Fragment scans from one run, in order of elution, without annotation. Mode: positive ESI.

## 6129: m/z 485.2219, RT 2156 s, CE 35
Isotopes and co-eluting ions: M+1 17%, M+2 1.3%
468.2156 71
467.5374 100
452.3859 29
339.0695 78
321.8764 89
320.9305 87
309.8597 28
305.0765 29
303.2172 29
163.1032 33

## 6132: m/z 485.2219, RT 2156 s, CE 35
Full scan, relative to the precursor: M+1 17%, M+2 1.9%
338.9232 82
338.3083 17
320.9800 100
320.2301 32
308.9323 41
308.2872 14
305.1389 32
163.0513 23
146.8529 58
144.9999 14

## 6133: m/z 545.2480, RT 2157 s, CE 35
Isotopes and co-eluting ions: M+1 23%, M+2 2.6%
162.9852 100

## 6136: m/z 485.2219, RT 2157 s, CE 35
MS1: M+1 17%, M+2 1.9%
470.4218 31
468.1833 100
467.2083 64
340.0105 66
338.9387 40
335.3013 27
321.9733 60
321.1810 54
163.0264 38
147.1081 46

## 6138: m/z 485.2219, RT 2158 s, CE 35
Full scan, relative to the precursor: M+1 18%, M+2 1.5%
467.2892 12
338.8854 100
320.8813 94
320.0621 15
308.9406 32
308.2024 12
305.1425 34
162.8222 23
146.8799 57
144.9776 11

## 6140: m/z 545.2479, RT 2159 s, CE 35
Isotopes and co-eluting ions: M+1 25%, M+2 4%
162.9333 100

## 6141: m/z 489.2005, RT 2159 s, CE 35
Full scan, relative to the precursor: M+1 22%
471.2044 5
162.9482 100
145.0008 89

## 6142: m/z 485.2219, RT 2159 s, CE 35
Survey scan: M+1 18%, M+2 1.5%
478.2765 27
468.3519 100
467.2273 72
355.2942 41
338.9527 69
322.1734 34
320.6649 48
308.8636 24
260.8371 27
147.0613 24

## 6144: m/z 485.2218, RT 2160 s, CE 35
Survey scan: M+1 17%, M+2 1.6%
467.2164 11
338.9267 86
338.2294 17
320.8808 100
320.2526 28
308.8731 52
305.1759 30
162.9523 25
146.9267 51
145.0294 11

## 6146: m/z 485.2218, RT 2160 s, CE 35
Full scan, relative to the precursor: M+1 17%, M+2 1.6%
477.0069 61
468.2961 35
467.3926 82
339.8817 24
338.8489 87
321.7846 46
320.9012 100
308.8970 32
305.8867 30
146.9696 34

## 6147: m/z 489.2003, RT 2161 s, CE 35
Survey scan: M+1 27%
471.2777 7
162.9212 100
144.9874 86
144.0317 8

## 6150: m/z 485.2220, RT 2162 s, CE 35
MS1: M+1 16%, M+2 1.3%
466.9637 14
339.0141 86
338.1844 15
320.9362 100
320.2107 24
309.0062 40
305.0983 35
162.9505 27
146.9604 46
144.9576 16

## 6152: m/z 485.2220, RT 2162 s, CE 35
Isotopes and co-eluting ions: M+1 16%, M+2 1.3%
477.1194 29
468.3005 27
441.0901 23
340.0472 27
339.0010 79
322.1872 38
320.7715 100
308.7472 44
162.9699 32
147.0528 53

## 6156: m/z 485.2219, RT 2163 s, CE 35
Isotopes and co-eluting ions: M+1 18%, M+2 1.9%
467.2199 14
338.9718 81
338.3354 19
321.0260 100
320.3774 32
309.0851 23
305.1259 38
162.9214 28
146.8859 55
144.9507 13

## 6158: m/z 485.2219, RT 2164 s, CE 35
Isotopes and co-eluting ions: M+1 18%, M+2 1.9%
467.3756 62
401.3577 23
356.1698 26
339.6573 39
338.7940 100
322.1304 48
321.3090 48
320.6519 48
309.1484 27
147.1104 41

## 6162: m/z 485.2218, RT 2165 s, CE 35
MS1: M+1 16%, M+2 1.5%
467.0323 12
339.0073 71
338.3962 22
320.9442 100
320.3244 19
308.8994 35
305.2377 29
162.8406 25
147.0054 44
144.9696 9

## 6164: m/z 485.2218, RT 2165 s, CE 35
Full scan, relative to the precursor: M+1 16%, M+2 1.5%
468.3511 44
467.5146 56
439.0324 22
423.3169 24
339.8968 32
338.8461 100
322.0176 72
321.0330 88
308.8498 31
305.7918 30

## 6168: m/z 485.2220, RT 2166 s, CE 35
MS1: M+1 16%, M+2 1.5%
467.0172 12
339.0317 81
338.3190 14
320.8713 100
320.0626 10
308.8688 38
305.1176 25
162.8416 22
146.9921 43
145.0057 11

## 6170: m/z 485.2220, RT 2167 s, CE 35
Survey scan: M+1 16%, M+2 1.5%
468.3008 28
467.2318 61
441.2849 21
339.9940 34
339.1306 55
321.8706 86
320.7021 100
306.1997 41
305.1155 48
148.1224 23

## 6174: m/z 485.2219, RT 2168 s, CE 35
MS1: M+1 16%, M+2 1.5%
467.1783 16
338.9586 80
338.1674 14
320.9166 100
320.1365 15
308.9414 33
304.9871 32
162.8961 23
146.9011 47
144.9863 10

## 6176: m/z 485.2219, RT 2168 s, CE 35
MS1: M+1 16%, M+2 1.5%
468.1112 88
467.2072 65
339.9724 68
338.9897 100
322.1873 57
321.0422 97
320.3344 48
308.9243 65
305.1857 61
147.0196 88

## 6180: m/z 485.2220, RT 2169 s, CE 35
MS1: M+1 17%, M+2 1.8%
339.0966 83
322.8866 9
320.9567 100
320.0778 11
308.8509 36
308.0568 8
305.0867 35
303.0347 7
162.9595 24
146.9808 50

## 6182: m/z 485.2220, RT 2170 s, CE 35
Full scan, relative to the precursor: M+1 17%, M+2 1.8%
468.4319 26
467.4608 53
355.1049 15
339.8484 29
338.8237 67
321.9323 20
320.9578 100
308.8249 20
302.9257 17
146.8540 34

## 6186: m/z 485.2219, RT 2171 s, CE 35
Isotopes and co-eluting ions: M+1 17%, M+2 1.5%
467.2135 14
339.0431 98
338.3531 14
320.9554 100
320.3388 30
308.8953 39
305.1019 36
302.9247 11
162.9422 23
147.0309 47

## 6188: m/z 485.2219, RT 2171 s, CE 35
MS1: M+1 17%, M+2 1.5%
468.4506 94
467.5490 56
442.4240 48
339.8737 31
338.8126 89
321.9475 54
321.0170 100
320.2206 34
306.0659 51
146.9310 32

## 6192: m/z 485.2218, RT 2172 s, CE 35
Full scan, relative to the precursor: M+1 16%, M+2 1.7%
467.0603 19
338.8089 100
320.9644 90
320.3391 26
309.0466 42
308.1297 8
305.2595 27
162.8314 24
146.9319 49
145.0604 10

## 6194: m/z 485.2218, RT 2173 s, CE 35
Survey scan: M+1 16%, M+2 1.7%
468.2771 40
467.2338 81
441.0462 25
339.8459 30
338.9458 100
322.1364 36
320.7831 85
308.9644 48
305.1572 47
147.0780 30

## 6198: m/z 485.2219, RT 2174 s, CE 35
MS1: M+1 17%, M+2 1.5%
467.2138 14
338.8672 99
320.9293 100
320.2044 19
308.9034 37
308.2502 10
305.0198 38
163.0438 23
146.9552 50
145.0344 8

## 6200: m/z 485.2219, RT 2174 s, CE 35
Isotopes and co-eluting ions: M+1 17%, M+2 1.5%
468.0737 71
467.1322 61
430.3003 17
382.3896 18
339.7720 36
338.9448 62
322.0363 100
320.8983 66
319.8549 23
147.1682 18

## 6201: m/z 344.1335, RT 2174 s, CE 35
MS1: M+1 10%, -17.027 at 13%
308.9619 17
181.8882 8
180.0611 10
164.9851 100
146.9691 68

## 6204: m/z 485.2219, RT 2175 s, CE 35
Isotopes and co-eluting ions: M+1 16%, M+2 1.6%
467.1496 10
339.0068 96
338.2391 13
320.9357 100
320.2155 21
308.9742 47
308.2471 8
305.0417 33
162.9180 27
146.9836 43

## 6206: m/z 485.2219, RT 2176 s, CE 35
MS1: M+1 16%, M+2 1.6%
468.2465 27
467.2048 54
356.3582 15
338.9100 100
321.9819 28
320.9411 83
320.2327 25
315.2222 16
162.8004 23
146.9888 38

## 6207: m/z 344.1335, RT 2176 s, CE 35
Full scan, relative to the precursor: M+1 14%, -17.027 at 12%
309.0206 15
181.9667 9
180.0285 12
164.9537 100
146.9752 64

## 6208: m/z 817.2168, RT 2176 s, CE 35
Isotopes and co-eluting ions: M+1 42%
287.1088 100

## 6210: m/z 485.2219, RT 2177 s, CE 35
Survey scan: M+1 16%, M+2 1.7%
467.0288 19
339.0901 85
322.6861 11
320.9648 100
320.1713 25
308.8528 57
305.0831 35
162.9369 28
146.9658 65
144.9724 12

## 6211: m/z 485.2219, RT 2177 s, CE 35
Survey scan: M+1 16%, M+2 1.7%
467.0864 36
355.2261 18
338.8305 100
322.9544 12
320.9250 66
320.2562 13
308.9292 33
305.1145 33
162.9546 14
147.0365 33

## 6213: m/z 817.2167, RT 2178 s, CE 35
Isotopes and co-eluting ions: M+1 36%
287.0591 100

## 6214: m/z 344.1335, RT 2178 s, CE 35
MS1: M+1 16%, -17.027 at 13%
308.9466 16
182.0517 10
180.0574 10
165.0683 100
146.9574 67

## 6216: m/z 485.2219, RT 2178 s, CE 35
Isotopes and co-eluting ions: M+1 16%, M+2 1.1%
467.0508 11
338.9214 87
338.2836 17
320.8363 100
309.0542 40
305.1454 32
302.9366 10
162.8958 22
146.9598 51
145.0372 8

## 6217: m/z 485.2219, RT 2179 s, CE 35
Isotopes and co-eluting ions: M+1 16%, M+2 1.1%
468.2410 65
467.1140 34
391.1093 37
340.0085 72
338.8551 100
335.1638 30
321.9290 83
320.8341 62
315.2730 44
146.8945 33

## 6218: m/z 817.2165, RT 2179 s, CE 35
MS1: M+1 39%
287.0751 100

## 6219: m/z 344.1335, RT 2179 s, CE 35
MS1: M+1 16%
308.8838 16
181.9348 9
180.0009 11
164.9698 100
146.9689 71

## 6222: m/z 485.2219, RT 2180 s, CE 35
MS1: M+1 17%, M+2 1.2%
466.8359 11
338.9146 100
322.8388 9
320.8203 100
308.9491 35
308.3147 10
305.1964 28
162.8991 23
147.0132 39
145.0084 9

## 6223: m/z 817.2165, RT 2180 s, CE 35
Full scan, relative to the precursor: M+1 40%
287.0932 100

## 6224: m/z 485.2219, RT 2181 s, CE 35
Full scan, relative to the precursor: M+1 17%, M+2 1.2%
476.8707 21
468.1953 62
467.2495 70
355.2062 34
339.8105 50
338.9095 53
322.0135 20
320.9717 100
315.2344 24
304.8678 21

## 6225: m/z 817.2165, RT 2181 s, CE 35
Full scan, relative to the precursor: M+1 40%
288.0811 12
287.0805 100

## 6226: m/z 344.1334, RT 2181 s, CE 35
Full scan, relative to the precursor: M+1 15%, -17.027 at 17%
308.8710 18
181.8720 8
180.0498 11
164.9553 100
146.9734 68

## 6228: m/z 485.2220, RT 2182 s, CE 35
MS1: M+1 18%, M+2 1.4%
467.2622 14
339.0728 82
320.8375 100
319.8929 10
308.9077 41
308.2188 11
305.1991 27
162.8746 19
146.9884 46
144.9902 9

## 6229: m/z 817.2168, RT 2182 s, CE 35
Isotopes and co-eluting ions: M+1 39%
287.0721 100

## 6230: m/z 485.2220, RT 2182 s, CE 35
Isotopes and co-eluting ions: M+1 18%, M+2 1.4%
467.2109 50
355.2581 20
338.9967 82
338.3559 26
322.2422 19
321.0361 100
320.3357 21
308.9802 38
305.0775 27
146.9440 42

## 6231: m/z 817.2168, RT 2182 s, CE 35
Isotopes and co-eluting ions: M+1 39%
288.1785 11
287.0692 100

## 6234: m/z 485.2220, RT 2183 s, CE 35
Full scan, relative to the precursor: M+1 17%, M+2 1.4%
467.2758 13
338.9514 80
338.3488 22
320.9132 100
320.2106 24
308.8091 40
305.0754 31
162.8932 22
146.9971 50
144.9918 12

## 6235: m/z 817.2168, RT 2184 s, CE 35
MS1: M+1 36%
287.1002 100

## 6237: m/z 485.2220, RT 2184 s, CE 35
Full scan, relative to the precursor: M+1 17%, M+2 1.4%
477.0754 37
468.2470 100
467.2758 68
441.3801 24
440.3475 26
419.2079 33
338.9266 40
334.9889 33
320.8683 36
305.0105 29

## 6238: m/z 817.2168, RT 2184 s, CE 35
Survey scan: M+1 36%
288.1132 10
287.1119 100

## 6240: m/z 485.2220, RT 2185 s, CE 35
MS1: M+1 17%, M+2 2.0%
467.2831 18
338.9462 91
322.7983 12
320.9517 100
320.1027 9
308.7636 44
305.1296 30
162.8640 18
146.9690 43
144.8947 9

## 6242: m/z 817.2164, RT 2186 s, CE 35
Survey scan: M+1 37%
287.0811 100

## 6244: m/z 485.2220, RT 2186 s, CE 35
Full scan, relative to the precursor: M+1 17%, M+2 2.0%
468.2456 56
467.2205 100
448.9641 35
426.4275 35
339.8298 39
339.0080 33
335.0353 61
333.2689 38
320.3580 28
309.0032 22

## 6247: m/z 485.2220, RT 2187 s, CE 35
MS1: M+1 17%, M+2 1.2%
467.2910 38
449.2956 13
338.8697 69
335.1574 11
323.0699 7
320.9288 100
308.8096 40
305.2511 25
162.9219 15
146.8717 42

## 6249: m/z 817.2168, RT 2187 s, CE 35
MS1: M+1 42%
287.0754 100

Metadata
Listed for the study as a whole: Petroselinum crispum, blank sample
Instrument: LTQ-FT (Thermo Fisher Scientific)
Run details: tissue: shoot; cultivar: Paramount; treatment: cultivation shelf grown, 15N labeled; organism: Petroselinum crispum
Title: LC-MS analysis of parsley
Accession: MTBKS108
